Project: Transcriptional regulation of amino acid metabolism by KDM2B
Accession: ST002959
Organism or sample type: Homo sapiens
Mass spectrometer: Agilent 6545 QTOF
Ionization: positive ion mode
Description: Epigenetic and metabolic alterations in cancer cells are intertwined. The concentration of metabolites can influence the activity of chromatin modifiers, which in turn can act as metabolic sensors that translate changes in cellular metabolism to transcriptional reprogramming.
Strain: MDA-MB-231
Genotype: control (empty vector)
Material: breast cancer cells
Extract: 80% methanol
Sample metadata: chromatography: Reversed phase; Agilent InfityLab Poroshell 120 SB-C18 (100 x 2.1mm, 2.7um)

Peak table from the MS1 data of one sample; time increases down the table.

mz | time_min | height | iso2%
139.075 | 10.07 | 1.7e5 | -
334.221 | 10.10 | 4.2e5 | -
416.155 | 10.10 | 2.4e5 | -
262.165 | 10.12 | 4.8e5 | -
401.261 | 10.13 | 3.4e5 | -
234.206 | 10.13 | 2.8e5 | -
249.151 | 10.14 | 2.9e5 | -
304.211 | 10.14 | 2.7e5 | -
180.102 | 10.14 | 1.8e5 | -
205.987 | 10.15 | 4.8e5 | -
374.217 | 10.15 | 2.1e5 | -
290.195 | 10.15 | 2.0e5 | -
208.133 | 10.15 | 1.8e5 | -
174.988 | 10.17 | 5.1e5 | -
443.271 | 10.17 | 1.7e5 | -
465.223 | 10.18 | 2.0e5 | -
143.143 | 10.19 | 4.6e5 | -
129.127 | 10.19 | 3.9e5 | -
335.009 | 10.20 | 4.7e5 | -
91.039 | 10.20 | 2.4e5 | -
334.185 | 10.22 | 3.3e5 | -
211.180 | 10.22 | 1.8e5 | -
362.216 | 10.24 | 5.1e5 | -
214.191 | 10.24 | 3.2e5 | -
139.112 | 10.24 | 2.0e5 | -
157.133 | 10.26 | 2.9e5 | -
903.449 | 10.26 | 2.4e5 | -
126.128 | 10.27 | 2.8e5 | -
552.289 | 10.30 | 4.4e5 | -
163.133 | 10.30 | 4.1e5 | -
195.101 | 10.30 | 1.7e5 | -
177.148 | 10.32 | 4.3e5 | -
423.275 | 10.32 | 3.7e5 | -
420.258 | 10.32 | 2.8e5 | -
392.227 | 10.32 | 2.8e5 | -
222.206 | 10.33 | 1.9e5 | -
456.124 | 10.35 | 6.9e5 | 8
135.117 | 10.35 | 2.7e5 | -
185.117 | 10.35 | 2.0e5 | -
304.175 | 10.39 | 1.8e5 | -
425.784 | 10.40 | 3.3e5 | -
264.143 | 10.40 | 2.3e5 | -
781.749 | 10.42 | 3.0e5 | -
394.207 | 10.43 | 3.3e5 | -
177.138 | 10.46 | 2.9e5 | -
241.203 | 10.47 | 3.9e5 | -
134.996 | 10.47 | 3.5e5 | -
810.063 | 10.47 | 2.1e5 | -
304.248 | 10.47 | 1.7e5 | -
203.121 | 10.48 | 2.6e5 | -
528.146 | 10.49 | 2.0e5 | -
445.287 | 10.50 | 2.8e5 | -
801.380 | 10.50 | 2.2e5 | -
233.164 | 10.51 | 2.7e5 | -
143.106 | 10.51 | 2.4e5 | -
195.138 | 10.51 | 1.9e5 | -
293.177 | 10.52 | 1.7e5 | -
111.081 | 10.54 | 2.0e5 | -
706.391 | 10.55 | 1.7e5 | -
304.211 | 10.56 | 2.4e5 | -
87.081 | 10.57 | 4.6e5 | -
123.117 | 10.57 | 2.6e5 | -
222.206 | 10.57 | 2.1e5 | -
232.190 | 10.57 | 1.9e5 | -
242.174 | 10.58 | 5.7e5 | -
174.988 | 10.59 | 5.2e5 | -
287.232 | 10.59 | 3.6e5 | -
139.075 | 10.59 | 1.9e5 | -
197.128 | 10.61 | 3.5e5 | -
208.154 | 10.61 | 1.8e5 | -
330.227 | 10.63 | 2.0e5 | -
494.223 | 10.64 | 2.2e5 | -
227.127 | 10.66 | 3.5e5 | -
467.301 | 10.66 | 1.8e5 | -
216.159 | 10.68 | 1.1e6 | -
198.149 | 10.68 | 6.1e5 | -
261.217 | 10.68 | 5.3e5 | -
177.138 | 10.68 | 3.2e5 | -
277.128 | 10.68 | 2.1e5 | -
456.125 | 10.69 | 7.9e5 | -
183.149 | 10.69 | 5.0e5 | -
87.092 | 10.69 | 4.1e5 | -
322.185 | 10.69 | 4.1e5 | -
334.185 | 10.69 | 2.3e5 | -
350.216 | 10.70 | 3.4e5 | -
448.290 | 10.70 | 3.0e5 | -
367.132 | 10.71 | 1.2e6 | 3
103.076 | 10.71 | 4.8e5 | -
682.330 | 10.71 | 1.9e5 | -
735.362 | 10.72 | 2.1e5 | -
316.212 | 10.72 | 1.9e5 | -
255.170 | 10.76 | 3.4e5 | -
147.138 | 10.78 | 9.1e5 | -
472.231 | 10.78 | 5.4e5 | -
285.216 | 10.78 | 2.3e5 | -
737.878 | 10.78 | 2.3e5 | -
480.744 | 10.78 | 1.9e5 | -
157.133 | 10.79 | 3.1e5 | -
246.169 | 10.81 | 2.2e5 | -
666.878 | 10.84 | 4.4e5 | -
